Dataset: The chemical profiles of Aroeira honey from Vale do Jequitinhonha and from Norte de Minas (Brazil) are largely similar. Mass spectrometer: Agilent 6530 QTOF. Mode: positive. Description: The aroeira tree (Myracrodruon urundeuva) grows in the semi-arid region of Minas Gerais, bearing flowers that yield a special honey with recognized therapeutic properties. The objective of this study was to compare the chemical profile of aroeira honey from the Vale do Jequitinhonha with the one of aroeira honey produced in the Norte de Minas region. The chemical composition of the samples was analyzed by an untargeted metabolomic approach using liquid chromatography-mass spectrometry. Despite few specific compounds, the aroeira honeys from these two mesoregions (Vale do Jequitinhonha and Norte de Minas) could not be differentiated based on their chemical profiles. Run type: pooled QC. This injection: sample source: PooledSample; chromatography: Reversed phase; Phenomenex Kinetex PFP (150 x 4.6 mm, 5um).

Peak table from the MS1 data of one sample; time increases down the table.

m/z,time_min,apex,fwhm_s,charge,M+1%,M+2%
136.040,2.70,2.3e3,2,-,-,-
156.102,2.70,2.3e3,3,-,-,-
361.080,2.70,2.2e3,6,-,-,-
293.171,2.70,2.1e3,4,-,-,-
264.143,2.70,1.9e3,6,-,-,-
721.147,2.70,1.9e3,5,-,-,-
190.107,2.70,1.9e3,3,-,-,-
526.149,2.70,1.6e3,8,-,-,-
345.100,2.70,1.6e3,4,-,-,-
577.108,2.70,1.5e3,7,-,-,-
246.134,2.70,1.4e3,13,-,-,-
349.072,2.71,5.1e3,21,1,25,-
354.104,2.71,4.3e3,4,2,42,-
502.155,2.71,3.6e3,3,-,-,-
579.100,2.71,3.4e3,9,1,23,40
264.075,2.71,3.3e3,4,2,33,-
370.085,2.71,2.5e3,8,-,-,-
641.100,2.71,1.9e3,5,-,-,-
350.116,2.71,1.8e3,8,-,-,-
396.037,2.71,1.6e3,4,-,-,-
184.096,2.71,1.5e3,7,-,-,-
200.125,2.71,1.4e3,3,-,-,-
369.106,2.71,1.3e3,3,-,-,-
146.053,2.71,1.3e3,14,-,-,-
657.069,2.71,1.3e3,6,-,-,-
279.004,2.71,1.3e3,11,-,-,-
885.238,2.71,1.2e3,8,-,-,-
307.012,2.72,3.9e3,15,-,-,-
234.990,2.72,3.8e3,27,-,-,-
533.155,2.72,3.8e3,4,2,41,-
739.159,2.72,3.4e3,7,1,27,-
331.062,2.72,2.9e3,18,-,-,-
295.012,2.72,2.8e3,18,-,-,-
289.001,2.72,2.7e3,15,-,-,-
261.162,2.72,2.4e3,7,-,-,-
289.053,2.72,2.3e3,11,-,-,-
759.162,2.72,2.3e3,9,-,-,-
199.021,2.72,2.1e3,6,-,-,-
264.576,2.72,1.6e3,5,-,-,-
136.992,2.72,1.5e3,6,-,-,-
437.116,2.72,1.1e3,5,-,-,-
442.110,2.72,1.1e3,6,-,-,-
363.601,2.72,1.1e3,4,-,-,-
261.029,2.73,3.9e3,9,-,-,-
291.039,2.73,3.5e3,9,-,-,-
433.020,2.73,3.4e3,18,-,-,-
247.040,2.73,3.4e3,22,-,-,-
101.007,2.73,2.1e3,14,-,-,-
271.043,2.73,2.1e3,8,-,-,-
479.044,2.73,1.5e3,10,-,-,-
387.042,2.73,1.1e3,8,-,-,-
707.221,2.73,5.2e3,8,1,35,-
259.040,2.73,5.1e3,23,-,-,-
198.969,2.73,4.4e3,20,-,-,-
182.997,2.73,4.2e3,19,-,-,-
322.120,2.73,2.0e3,14,-,-,-
301.051,2.73,1.4e3,16,-,-,-
259.113,2.73,1.3e3,4,-,-,-
441.088,2.73,1.3e3,5,-,-,-
259.084,2.73,1.2e3,3,-,-,-
228.979,2.73,1.1e3,5,-,-,-
114.948,2.74,4.1e3,33,-,-,-
146.022,2.74,3.1e3,10,-,-,-
158.082,2.74,2.4e3,19,-,-,-
205.031,2.74,1.7e3,10,-,-,-
101.023,2.74,1.6e3,13,-,-,-
168.959,2.74,1.6e3,27,-,-,-
295.059,2.74,1.4e3,4,-,-,-
217.031,2.74,1.4e3,4,-,-,-
921.214,2.74,1.4e3,8,-,-,-
193.045,2.74,1.3e3,6,-,-,-
453.030,2.74,1.1e3,3,-,-,-
321.048,2.75,2.4e3,13,-,-,-
229.030,2.75,2.0e3,14,-,-,-
183.047,2.75,1.9e3,9,-,-,-
110.012,2.75,1.8e3,15,-,-,-
174.042,2.75,1.7e3,4,-,-,-
243.017,2.75,1.6e3,9,-,-,-
129.073,2.75,1.5e3,8,-,-,-
417.048,2.75,1.5e3,25,-,-,-
369.030,2.75,1.5e3,21,-,-,-
211.018,2.75,1.3e3,14,-,-,-
210.969,2.75,1.2e3,9,-,-,-
169.009,2.76,3.5e3,27,-,-,-
145.010,2.76,3.4e3,14,-,-,-
137.017,2.76,1.7e3,13,-,-,-
495.020,2.76,1.3e3,13,-,-,-
139.096,2.76,1.1e3,4,-,-,-
622.167,2.76,1.1e3,4,-,-,-
124.992,2.77,3.1e3,22,-,-,-
167.022,2.77,3.0e3,19,-,-,-
240.943,2.77,2.0e3,14,-,-,-
132.101,2.77,1.9e3,8,-,-,-
307.104,2.77,1.5e3,3,-,-,-
318.133,2.77,1.2e3,5,-,-,-
106.066,2.78,4.9e3,3,-,-,-
143.020,2.78,4.9e3,24,-,-,-
122.097,2.78,2.6e3,3,-,-,-
310.148,2.78,2.1e3,11,-,-,-
599.110,2.78,1.2e3,20,-,-,-
192.046,2.78,1.1e3,5,-,-,-
277.051,2.78,3.0e3,18,-,-,-
121.029,2.78,2.0e3,10,-,-,-
173.029,2.79,4.0e3,12,-,-,-
337.023,2.79,2.8e3,14,-,-,-
161.060,2.79,1.9e3,17,-,-,-
139.017,2.79,1.7e3,3,-,-,-
149.059,2.79,1.6e3,8,-,-,-
156.958,2.79,1.5e3,15,-,-,-
163.058,2.79,1.4e3,4,-,-,-
188.970,2.79,1.3e3,6,-,-,-
608.191,2.79,1.2e3,5,-,-,-
153.038,2.79,1.1e3,6,-,-,-
244.945,2.79,1.1e3,5,-,-,-
185.039,2.80,4.2e3,10,-,-,-
161.030,2.80,2.9e3,7,-,-,-
131.017,2.80,1.6e3,16,-,-,-
288.081,2.80,1.4e3,4,-,-,-
157.048,2.80,1.4e3,8,-,-,-
467.066,2.80,1.3e3,5,-,-,-
129.054,2.80,1.2e3,9,-,-,-
337.160,2.80,1.2e3,11,-,-,-
147.083,2.80,1.2e3,3,-,-,-
386.096,2.80,1.1e3,12,-,-,-
415.103,2.81,3.8e3,6,-,-,-
170.034,2.81,3.1e3,6,-,-,-
133.050,2.81,2.8e3,9,-,-,-
287.073,2.81,2.6e3,7,-,-,-
627.121,2.81,2.3e3,6,-,-,-
445.111,2.81,2.1e3,5,-,-,-
230.102,2.81,2.0e3,10,-,-,-
577.151,2.81,2.0e3,6,-,-,-
197.035,2.81,1.5e3,5,-,-,-
176.033,2.81,1.5e3,6,-,-,-
585.114,2.81,1.4e3,8,-,-,-
126.972,2.81,1.4e3,6,-,-,-
300.979,2.81,1.3e3,7,-,-,-
495.079,2.81,1.2e3,4,-,-,-
369.109,2.81,1.2e3,4,-,-,-
607.117,2.81,1.1e3,6,-,-,-
540.229,2.81,1.1e3,16,-,-,-
463.068,2.81,1.1e3,11,-,-,-
125.021,2.82,5.0e3,8,-,-,-
307.062,2.82,3.7e3,8,-,-,-
265.004,2.82,3.5e3,5,-,-,-
128.986,2.82,3.4e3,7,-,-,-
110.048,2.82,3.3e3,7,-,-,-
295.063,2.82,2.9e3,9,-,-,-
397.095,2.82,2.8e3,5,-,-,-
465.069,2.82,2.5e3,7,-,-,-
261.031,2.82,2.4e3,9,-,-,-
204.979,2.82,2.0e3,7,-,-,-
199.023,2.82,1.8e3,3,-,-,-
307.100,2.82,1.5e3,6,-,-,-
103.040,2.82,1.3e3,10,-,-,-
208.103,2.82,1.3e3,5,-,-,-
198.048,2.82,1.3e3,7,-,-,-
116.012,2.82,1.1e3,5,-,-,-
249.030,2.83,3.4e3,4,-,-,-
198.091,2.83,2.3e3,10,-,-,-
152.023,2.83,1.6e3,24,-,-,-
208.100,2.83,1.6e3,6,-,-,-
175.020,2.83,1.5e3,15,-,-,-
427.077,2.83,1.5e3,8,-,-,-
123.045,2.83,1.4e3,13,-,-,-
313.050,2.83,1.4e3,7,-,-,-
189.039,2.83,1.4e3,4,-,-,-
113.024,2.83,1.3e3,13,-,-,-
309.048,2.83,2.9e3,9,-,-,-
325.022,2.83,2.5e3,7,-,-,-
204.982,2.83,1.9e3,6,-,-,-
114.997,2.83,1.6e3,21,-,-,-
288.076,2.83,1.5e3,5,-,-,-
128.950,2.83,1.1e3,7,-,-,-
319.149,2.84,1.9e3,7,-,-,-
126.969,2.84,1.9e3,38,-,-,-
525.143,2.84,1.6e3,6,-,-,-
353.094,2.85,3.3e3,3,-,-,-
422.166,2.85,3.2e3,13,-,-,-
252.957,2.85,2.0e3,32,-,-,-
241.028,2.85,1.8e3,21,-,-,-
129.052,2.85,1.6e3,6,-,-,-
144.021,2.85,1.4e3,14,-,-,-
190.105,2.85,1.3e3,8,-,-,-
283.042,2.85,1.2e3,9,-,-,-
273.107,2.85,1.2e3,10,-,-,-
274.093,2.85,1.2e3,4,-,-,-
188.971,2.85,1.1e3,17,-,-,-
542.177,2.86,2.8e3,14,1,45,-
390.138,2.86,1.5e3,9,-,-,-
273.110,2.86,1.3e3,6,-,-,-
144.959,2.86,1.1e3,6,-,-,-
319.064,2.87,4.1e3,9,-,-,-
296.125,2.87,4.1e3,10,1,22,-
204.086,2.87,1.6e3,9,-,-,-
156.021,2.87,1.6e3,14,-,-,-
218.070,2.87,1.3e3,6,-,-,-
218.980,2.87,1.3e3,4,-,-,-
137.019,2.87,1.2e3,5,-,-,-
152.986,2.88,2.8e3,36,-,-,-
350.114,2.88,1.7e3,14,-,-,-
435.017,2.88,1.7e3,5,-,-,-
358.141,2.88,1.3e3,5,-,-,-
279.073,2.88,1.2e3,3,-,-,-
585.110,2.88,1.1e3,8,-,-,-
126.948,2.89,4.4e3,30,-,-,-
187.018,2.89,3.9e3,26,-,-,-
245.060,2.89,2.9e3,5,-,-,-
280.063,2.89,2.7e3,8,-,-,-
366.162,2.89,2.0e3,5,-,-,-
511.160,2.89,1.7e3,11,-,-,-
189.043,2.89,1.1e3,4,-,-,-
120.055,2.89,2.1e3,6,-,-,-
271.056,2.89,1.5e3,3,-,-,-
205.029,2.89,1.4e3,8,-,-,-
227.046,2.89,1.1e3,7,-,-,-
232.126,2.90,3.0e3,6,-,-,-
124.040,2.90,2.7e3,9,-,-,-
229.028,2.90,1.4e3,9,-,-,-
481.151,2.90,1.4e3,9,-,-,-
143.082,2.90,1.3e3,6,-,-,-
301.013,2.90,1.1e3,5,-,-,-
257.057,2.90,1.1e3,5,-,-,-
112.954,2.90,1.1e3,10,-,-,-
219.018,2.91,3.8e3,29,-,-,-
597.110,2.91,2.5e3,20,-,-,-
337.113,2.91,1.1e3,5,-,-,-
112.992,2.91,1.1e3,3,-,-,-
280.136,2.92,2.7e3,5,-,-,-
212.054,2.92,1.4e3,6,-,-,-
108.078,2.92,1.3e3,8,-,-,-
445.082,2.92,1.2e3,8,-,-,-
304.106,2.92,1.2e3,2,-,-,-
379.179,2.93,3.3e3,11,-,-,-
140.986,2.93,2.4e3,47,-,-,-
333.080,2.93,1.8e3,10,-,-,-
313.101,2.93,1.7e3,7,-,-,-
180.977,2.94,1.2e3,7,-,-,-
479.048,2.94,1.2e3,16,-,-,-
451.032,2.94,3.0e3,19,-,-,-
249.037,2.94,1.9e3,7,-,-,-
101.009,2.94,1.8e3,5,-,-,-
180.066,2.94,1.5e3,5,-,-,-
129.013,2.94,1.4e3,15,-,-,-
495.016,2.94,1.2e3,8,-,-,-
261.031,2.95,1.4e3,10,-,-,-
183.025,2.95,1.4e3,9,-,-,-
415.068,2.95,1.3e3,3,-,-,-
246.132,2.95,1.3e3,5,-,-,-
231.021,2.95,1.1e3,8,-,-,-
259.083,2.96,2.5e3,13,-,-,-
127.072,2.96,1.5e3,13,-,-,-
331.097,2.96,1.3e3,3,-,-,-
436.061,2.96,1.2e3,18,-,-,-
145.009,2.97,2.8e3,20,-,-,-
322.148,2.97,1.7e3,7,-,-,-
200.092,2.97,1.7e3,10,-,-,-
229.030,2.97,1.5e3,15,-,-,-
303.114,2.97,1.2e3,6,-,-,-
126.091,2.98,5.1e3,9,-,-,-
154.087,2.98,3.1e3,9,-,-,-
437.056,2.98,2.8e3,21,-,-,-
279.040,2.98,2.5e3,26,-,-,-
305.134,2.98,1.9e3,7,-,-,-
200.090,2.98,1.7e3,7,-,-,-
335.134,2.98,1.4e3,17,-,-,-
136.076,2.98,1.4e3,6,-,-,-
310.090,2.98,1.2e3,9,-,-,-
114.061,2.98,1.2e3,7,-,-,-
288.108,2.99,2.7e3,6,-,-,-
247.079,2.99,2.3e3,7,-,-,-
332.968,2.99,1.7e3,18,-,-,-
199.018,2.99,1.5e3,9,-,-,-
398.202,2.99,1.4e3,7,-,-,-
290.094,2.99,1.4e3,20,-,-,-
510.153,2.99,1.3e3,10,-,-,-
272.113,2.99,1.2e3,11,-,-,-
283.040,2.99,1.1e3,7,-,-,-
453.032,2.99,1.1e3,3,-,-,-
381.139,3.00,3.1e3,4,-,-,-
233.030,3.00,1.8e3,4,-,-,-
460.203,3.00,1.7e3,5,-,-,-
185.005,3.00,1.3e3,14,-,-,-
525.139,3.00,1.1e3,17,-,-,-
293.059,3.00,1.0e3,7,-,-,-
150.077,3.00,1.5e3,5,-,-,-
451.139,3.00,1.5e3,10,-,-,-
427.077,3.00,1.1e3,20,-,-,-
217.120,3.01,2.4e3,9,-,-,-
318.128,3.01,1.9e3,6,-,-,-
277.088,3.01,1.6e3,3,-,-,-
277.054,3.01,1.2e3,7,-,-,-
330.091,3.01,1.2e3,3,-,-,-
399.081,3.01,1.1e3,17,-,-,-
315.159,3.01,1.1e3,6,-,-,-
273.182,3.01,1.1e3,5,-,-,-
234.147,3.01,1.1e3,4,-,-,-
302.144,3.02,2.6e3,5,-,-,-
130.992,3.02,2.2e3,30,-,-,-
122.097,3.02,2.1e3,4,-,-,-
333.116,3.02,1.8e3,6,-,-,-
202.106,3.02,1.6e3,12,-,-,-
302.087,3.02,1.5e3,7,-,-,-
511.163,3.02,1.5e3,11,-,-,-
159.022,3.02,1.4e3,11,-,-,-
205.029,3.02,1.1e3,4,-,-,-
415.076,3.02,1.1e3,5,-,-,-
265.024,3.03,3.8e3,47,-,-,-
232.130,3.03,3.0e3,4,-,-,-
121.030,3.03,2.3e3,8,-,-,-
258.135,3.03,1.8e3,4,-,-,-
318.155,3.03,1.1e3,3,-,-,-
255.268,3.03,1.1e3,7,-,-,-
329.171,3.03,1.1e3,6,-,-,-
123.044,3.03,1.1e3,7,-,-,-
146.088,3.04,4.1e3,4,-,-,-
272.965,3.04,2.3e3,29,-,-,-
239.020,3.04,1.1e3,4,-,-,-
302.083,3.05,2.2e3,7,-,-,-
276.077,3.05,1.6e3,11,-,-,-
288.111,3.05,1.3e3,8,-,-,-
318.088,3.05,1.2e3,9,-,-,-
283.002,3.05,1.2e3,13,-,-,-
218.106,3.05,1.2e3,3,-,-,-
207.029,3.05,1.1e3,6,-,-,-
277.001,3.05,2.0e3,6,-,-,-
307.062,3.05,1.1e3,6,-,-,-
172.097,3.06,4.7e3,6,-,-,-
261.096,3.06,4.6e3,5,-,-,-
144.066,3.06,3.5e3,5,-,-,-
377.109,3.06,2.8e3,5,-,-,-
100.933,3.06,1.7e3,37,-,-,-
377.104,3.07,2.3e3,6,-,-,-
277.049,3.07,1.8e3,7,-,-,-
247.037,3.07,1.5e3,7,-,-,-
394.170,3.07,1.3e3,14,-,-,-
280.996,3.07,1.3e3,26,-,-,-
361.110,3.08,2.8e3,16,-,-,-
316.995,3.08,2.8e3,30,-,-,-
497.057,3.08,2.4e3,26,-,-,-
370.114,3.08,1.3e3,3,-,-,-
453.029,3.09,1.1e3,14,-,-,-
156.959,3.09,1.1e3,6,-,-,-
393.101,3.10,2.5e3,22,-,-,-
232.129,3.10,2.3e3,4,-,-,-
156.102,3.10,1.9e3,6,-,-,-
109.052,3.10,1.8e3,5,-,-,-
342.150,3.10,1.6e3,10,-,-,-
219.047,3.10,1.3e3,11,-,-,-
332.133,3.10,1.3e3,7,-,-,-
125.023,3.10,1.3e3,12,-,-,-
239.018,3.10,1.3e3,11,-,-,-
314.086,3.10,4.0e3,4,-,-,-
217.127,3.10,3.8e3,8,-,-,-
298.115,3.10,3.0e3,11,-,-,-
172.061,3.10,2.3e3,3,-,-,-
258.132,3.10,1.9e3,5,-,-,-
128.107,3.10,1.7e3,7,-,-,-
174.113,3.10,1.7e3,5,-,-,-
144.982,3.11,1.7e3,24,-,-,-
451.144,3.11,1.3e3,12,-,-,-
245.122,3.12,2.5e3,8,-,-,-
110.071,3.12,1.4e3,13,-,-,-
100.957,3.12,1.3e3,13,-,-,-
289.051,3.12,1.2e3,5,-,-,-
259.042,3.13,1.9e3,4,-,-,-
170.082,3.13,1.5e3,7,-,-,-
113.023,3.13,1.2e3,9,-,-,-
301.015,3.13,1.1e3,7,-,-,-
114.056,3.13,1.1e3,9,-,-,-
277.088,3.13,1.1e3,5,-,-,-
198.113,3.14,2.8e3,15,-,-,-
180.976,3.14,1.4e3,34,-,-,-
102.091,3.14,1.1e3,8,-,-,-
161.067,3.15,3.8e3,7,-,-,-
125.071,3.15,1.3e3,6,-,-,-
242.064,3.15,1.3e3,5,-,-,-
309.052,3.16,1.1e3,13,-,-,-
498.151,3.16,1.1e3,10,-,-,-
342.146,3.16,1.5e3,3,-,-,-
382.142,3.16,1.2e3,12,-,-,-
240.941,3.17,1.8e3,4,-,-,-
143.022,3.17,1.6e3,4,-,-,-
185.041,3.17,1.5e3,11,-,-,-
250.088,3.17,1.2e3,7,-,-,-
236.149,3.18,4.9e3,4,-,-,-
254.995,3.18,1.9e3,28,-,-,-
303.119,3.18,1.9e3,7,-,-,-
174.991,3.18,1.7e3,21,-,-,-
205.065,3.19,1.1e3,6,-,-,-
146.080,3.20,2.2e3,10,-,-,-
385.088,3.20,1.4e3,5,-,-,-
214.107,3.20,1.1e3,12,-,-,-
219.141,3.21,1.8e3,5,-,-,-
286.090,3.21,1.7e3,6,-,-,-
292.147,3.21,1.6e3,7,-,-,-
441.801,3.21,1.5e3,27,-,-,-
305.123,3.21,1.2e3,3,-,-,-
246.134,3.21,2.1e3,16,-,-,-
233.065,3.21,1.5e3,6,-,-,-
